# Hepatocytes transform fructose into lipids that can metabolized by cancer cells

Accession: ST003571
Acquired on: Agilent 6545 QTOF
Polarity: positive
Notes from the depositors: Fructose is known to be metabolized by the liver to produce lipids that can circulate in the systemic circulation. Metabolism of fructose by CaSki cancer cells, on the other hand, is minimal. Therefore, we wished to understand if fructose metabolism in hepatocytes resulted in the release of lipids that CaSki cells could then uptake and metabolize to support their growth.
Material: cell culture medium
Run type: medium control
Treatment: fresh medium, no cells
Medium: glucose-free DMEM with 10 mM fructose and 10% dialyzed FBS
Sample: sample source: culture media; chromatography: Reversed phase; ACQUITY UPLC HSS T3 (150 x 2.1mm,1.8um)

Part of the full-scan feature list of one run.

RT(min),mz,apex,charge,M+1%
12.81,290.3,1.2e3,1,33
12.81,296.3,8.9e2,-,-
12.81,552.5,7.1e2,-,-
12.81,153.1,6.4e2,-,-
12.81,321.3,6.6e3,1,24
12.81,198.2,1.8e3,-,-
12.81,212.2,1.7e3,-,-
12.81,240.2,1.6e3,1,20
12.81,184.2,1.3e3,-,-
12.82,338.3,5.2e5,1,23
12.82,675.7,2.3e5,1,43
12.82,226.2,2.0e3,-,-
12.82,268.3,1.6e3,-,-
12.82,303.3,1.6e3,-,-
12.82,462.8,1.2e3,-,-
12.83,156.1,1.5e3,-,-
12.83,341.4,9.0e2,-,-
13.08,702.2,6.6e2,1,70
13.18,376.3,7.6e2,-,-
13.20,338.3,8.5e4,1,21
13.20,675.7,9.8e3,1,45
13.20,321.3,1.2e3,1,36
13.20,697.7,1.0e3,1,62
13.20,619.6,1.0e3,1,57
13.21,360.3,2.7e3,1,24
13.30,642.4,2.0e3,1,43
13.30,712.5,1.8e3,1,51
13.43,506.4,1.1e3,1,47
13.57,441.3,1.2e3,-,-
13.59,419.3,9.7e2,1,31
14.16,283.3,9.2e2,-,-
14.16,344.3,8.3e2,-,-
14.18,801.6,5.0e3,1,56
14.18,828.6,9.4e2,1,55
14.19,822.5,4.5e3,1,48
14.19,806.5,1.0e3,1,54
14.20,219.2,9.0e2,-,-
14.79,701.7,9.8e2,1,42
14.80,340.4,2.1e4,1,23
14.80,679.7,1.3e3,1,46
14.80,362.3,1.0e3,-,-
14.81,705.7,8.6e2,-,-
14.81,638.4,7.8e2,1,62
14.82,388.4,1.2e3,1,27
14.82,283.3,9.3e2,-,-
14.83,366.4,6.9e3,1,29
14.89,568.5,1.7e3,1,41
14.90,264.9,1.4e3,-,-
14.95,536.5,1.3e3,-,-
14.95,522.5,1.3e3,1,39
14.97,740.5,1.5e3,1,45
14.97,670.5,1.4e3,1,54
15.02,304.3,1.2e3,1,31
15.18,366.4,1.3e3,1,38
15.34,332.3,8.4e2,-,-
15.38,318.3,1.6e3,1,26
15.81,318.3,7.5e2,-,-
15.88,552.5,1.1e3,1,41
15.88,465.4,7.8e2,-,-
15.88,487.4,7.6e2,-,-
16.22,283.3,7.4e2,-,-
16.28,332.3,8.7e2,-,-
16.43,652.6,7.8e2,-,-
16.45,651.6,1.5e3,-,-
16.55,283.3,7.6e2,-,-
16.60,684.6,3.4e3,1,58
16.60,698.6,1.8e3,1,49
16.60,597.5,1.7e3,1,39
16.62,368.4,1.2e3,1,29
16.62,369.4,6.6e2,-,-
16.65,283.3,7.6e2,-,-
16.75,358.3,7.9e2,-,-
17.04,304.3,9.1e2,-,-
17.05,346.3,9.1e2,-,-
17.06,283.3,6.5e3,-,-
17.06,280.3,4.1e3,-,-
17.06,563.6,6.5e2,-,-
17.07,1194.8,3.3e3,1,87
17.07,1215.7,1.0e3,1,80
17.07,777.5,6.5e2,-,-
17.08,592.6,3.1e3,1,49
17.08,263.2,6.8e2,-,-
17.08,371.3,6.4e2,-,-
17.09,282.3,4.1e4,1,17
17.09,777.5,7.5e2,-,-
17.10,256.3,6.4e3,1,20
17.10,338.3,3.8e3,1,24
17.10,780.6,9.2e2,1,59
17.11,281.3,1.1e3,-,-
17.12,265.3,1.0e3,-,-
17.13,385.3,1.2e3,1,41
17.31,582.5,7.0e2,-,-
17.32,617.5,1.0e3,1,44
17.32,552.4,6.7e2,-,-
17.48,550.6,1.6e3,1,42
17.57,497.4,7.6e2,-,-
17.58,513.4,1.4e3,1,40
17.59,492.4,6.6e2,-,-
17.69,283.3,6.7e2,-,-
17.85,605.3,1.5e4,1,31
18.01,764.6,1.4e3,1,60
18.02,360.4,1.7e3,1,28
18.04,563.5,8.2e2,-,-
18.05,650.6,9.9e2,1,64
18.06,585.5,1.0e3,-,-
18.11,696.5,1.9e3,1,39
18.11,529.5,9.0e2,1,51
18.17,283.3,7.8e2,-,-
18.33,283.3,6.7e2,-,-
18.35,559.5,4.1e3,1,44
18.35,624.6,4.4e3,1,45
18.35,638.7,2.5e3,1,39
18.36,537.5,4.2e3,1,39
18.37,575.5,6.7e2,-,-
18.51,514.4,8.1e2,1,48
18.56,569.5,1.1e3,-,-
18.56,529.5,1.1e3,-,-
18.56,585.4,8.4e2,-,-
18.67,283.3,7.0e2,-,-
18.68,374.4,8.0e2,-,-
18.82,792.6,7.8e2,1,64
18.83,1342.9,2.1e3,1,96
18.84,750.6,4.4e5,1,55
18.84,764.6,2.8e5,1,48
18.84,663.5,1.1e5,1,37
18.84,680.5,2.3e4,1,40
18.84,778.6,1.6e4,1,46
18.84,1347.9,7.7e3,1,86
18.84,721.5,1.9e3,1,59
18.84,703.4,8.1e2,-,-
18.85,685.4,3.9e4,1,39
18.85,707.5,5.4e3,1,46
18.85,736.5,4.0e3,1,61
18.85,753.4,9.1e2,-,-
18.86,1363.9,1.0e3,1,99
18.87,701.4,4.4e3,1,49
19.02,283.3,8.9e2,-,-
19.15,512.4,3.9e3,1,39
19.16,766.6,6.3e2,1,52
19.21,283.3,7.3e2,-,-
19.44,587.5,2.6e3,-,-
19.47,587.5,4.1e3,1,42
19.47,565.6,3.3e3,1,40
19.48,653.7,1.7e3,1,32
19.48,603.5,6.5e2,1,35
19.50,666.7,2.0e3,1,52
19.51,652.7,3.8e3,-,-
19.63,283.3,7.7e2,-,-
19.73,591.5,7.5e2,-,-
19.88,684.2,8.2e2,1,41
19.95,549.5,5.5e4,-,-
19.98,167.1,1.3e3,-,-
19.98,572.4,8.6e2,-,-
19.99,219.2,2.2e3,1,21
19.99,575.5,9.7e2,1,56
20.00,548.5,3.1e5,1,33
20.00,475.4,4.3e4,1,26
20.00,553.5,2.0e4,1,29
20.00,419.4,1.5e4,1,29
20.00,531.5,3.8e3,1,40
20.00,205.1,1.0e3,-,-
20.00,569.4,1.7e4,1,33
20.00,163.1,3.7e3,-,-
20.00,402.4,2.8e3,1,30
20.23,283.3,7.2e2,-,-
20.39,529.5,2.1e3,1,39
20.40,283.3,7.3e2,-,-
20.42,615.6,7.3e2,-,-
20.46,680.7,1.4e3,1,39
20.46,615.6,1.1e3,1,55
20.46,593.6,1.1e3,1,37
20.47,694.7,6.4e2,1,53
20.59,671.5,1.2e3,1,40
20.63,619.5,1.2e3,1,53
20.77,758.2,2.8e3,1,68
20.77,227.0,7.6e2,-,-
20.97,283.3,8.8e2,-,-
21.08,727.5,9.7e2,1,50
21.10,792.6,5.3e3,1,55
21.11,705.5,9.1e2,1,51
21.13,806.6,3.1e3,1,57
21.23,749.5,1.2e3,-,-
21.25,727.6,8.6e2,-,-
21.33,703.6,1.8e3,1,56
21.33,283.3,8.4e2,-,-
21.34,768.7,6.7e2,-,-
21.36,647.5,1.5e4,1,45
21.41,647.6,8.2e2,1,43
21.49,832.2,3.6e3,1,84
21.50,859.3,1.7e3,-,-
21.50,860.3,1.5e3,-,-
21.50,861.3,1.4e3,1,44
22.03,283.3,8.7e2,-,-
22.04,907.3,1.5e3,-,-
22.06,906.3,1.6e3,-,-
22.06,933.3,1.4e3,1,92
22.06,935.3,1.3e3,1,57
22.07,908.3,1.2e3,1,63
22.08,711.6,1.5e3,1,52
22.18,659.5,6.6e2,-,-
22.19,724.7,8.2e2,1,63
22.27,687.6,1.2e3,-,-
22.28,757.6,8.1e2,-,-
22.30,735.6,1.3e3,1,53
22.30,679.6,8.6e2,1,43
22.51,750.7,2.3e3,1,69
22.51,1008.3,7.8e2,1,87
22.51,980.3,7.1e2,1,85
22.51,1007.3,6.4e2,-,-
22.52,686.6,7.8e2,-,-
22.52,764.7,1.1e3,-,-
22.52,685.6,1.0e3,-,-
22.59,689.6,8.2e2,1,70
22.65,383.3,1.5e3,1,39
22.74,752.7,1.4e3,-,-
22.77,766.7,1.3e3,-,-
22.77,688.6,9.3e2,1,42
22.79,752.7,3.6e3,1,54
22.80,687.6,1.9e3,-,-
22.80,767.7,1.0e3,1,26
23.09,283.3,9.9e2,-,-
23.17,1156.3,8.2e2,1,74
23.18,687.6,6.8e2,1,64
23.19,752.7,1.1e3,1,51
23.23,705.6,6.6e2,-,-
23.26,283.3,7.7e2,-,-
23.35,283.3,8.7e2,-,-
23.41,283.3,1.1e3,-,-
23.68,1143.0,1.1e3,1,93
23.69,283.3,7.8e2,-,-
23.69,822.8,1.0e3,-,-
23.70,848.8,1.1e3,1,52
23.80,283.3,1.4e3,-,-
23.83,283.3,8.6e2,-,-
23.98,920.9,8.9e2,1,69
23.99,850.8,1.4e3,1,71
23.99,855.7,6.5e2,-,-
24.00,876.8,1.0e3,1,87
24.01,283.3,9.4e2,-,-
24.02,946.9,7.5e2,1,65
24.07,369.4,1.1e3,1,28
24.08,714.6,1.7e3,1,53
24.10,283.3,1.1e3,-,-
24.20,283.3,1.2e3,-,-
24.23,515.4,8.9e2,-,-
24.27,369.4,8.8e3,1,27
24.27,695.6,1.6e3,-,-
24.28,690.6,1.0e4,1,49
24.30,696.6,1.0e3,-,-
24.32,283.3,9.0e2,-,-
24.47,283.3,1.3e3,-,-
24.47,640.6,1.2e3,1,45
24.49,671.6,1.4e3,1,50
24.50,369.4,1.2e4,1,27
24.50,666.6,7.2e3,1,50
24.52,692.6,1.6e3,1,52
24.60,515.4,1.0e3,-,-
24.79,1324.2,1.3e3,1,92
24.80,668.6,1.3e4,1,40
24.80,338.3,7.7e2,-,-
24.80,1020.0,1.1e3,1,77
24.80,161.1,9.3e2,-,-
24.81,369.4,3.7e4,1,26
24.81,283.3,1.6e3,-,-
24.82,1298.2,8.5e2,1,104
24.84,642.6,1.4e3,1,57
24.96,515.4,1.3e3,-,-
25.02,515.4,1.3e3,-,-
25.07,862.9,6.8e2,-,-
25.09,515.4,1.5e3,-,-
25.14,369.4,8.5e2,-,-
25.19,515.4,1.4e3,-,-
25.22,515.4,1.4e3,-,-
25.28,890.9,2.5e3,1,58
25.29,283.3,1.2e3,-,-
25.37,515.4,1.4e3,-,-
25.48,515.4,1.4e3,-,-
25.56,283.3,1.1e3,-,-
25.61,239.2,6.4e2,-,-
25.68,529.4,7.8e2,-,-
25.72,283.3,1.1e3,-,-
25.77,283.3,1.2e3,-,-
25.82,515.4,1.4e3,-,-
25.87,515.4,1.4e3,-,-
25.87,283.3,9.3e2,-,-
25.94,529.4,6.9e2,1,49
26.01,283.3,1.2e3,-,-
26.03,239.2,6.7e2,-,-
26.10,515.4,1.4e3,-,-
26.16,515.4,1.5e3,-,-
26.16,283.3,7.5e2,-,-
26.30,283.3,1.1e3,-,-
26.41,283.3,8.2e2,-,-
26.55,515.4,1.5e3,-,-
26.59,515.4,1.2e3,-,-
26.59,283.3,1.0e3,-,-
26.74,515.4,1.2e3,-,-
26.85,283.3,9.3e2,-,-
26.92,515.4,1.4e3,-,-
26.94,283.3,8.8e2,-,-
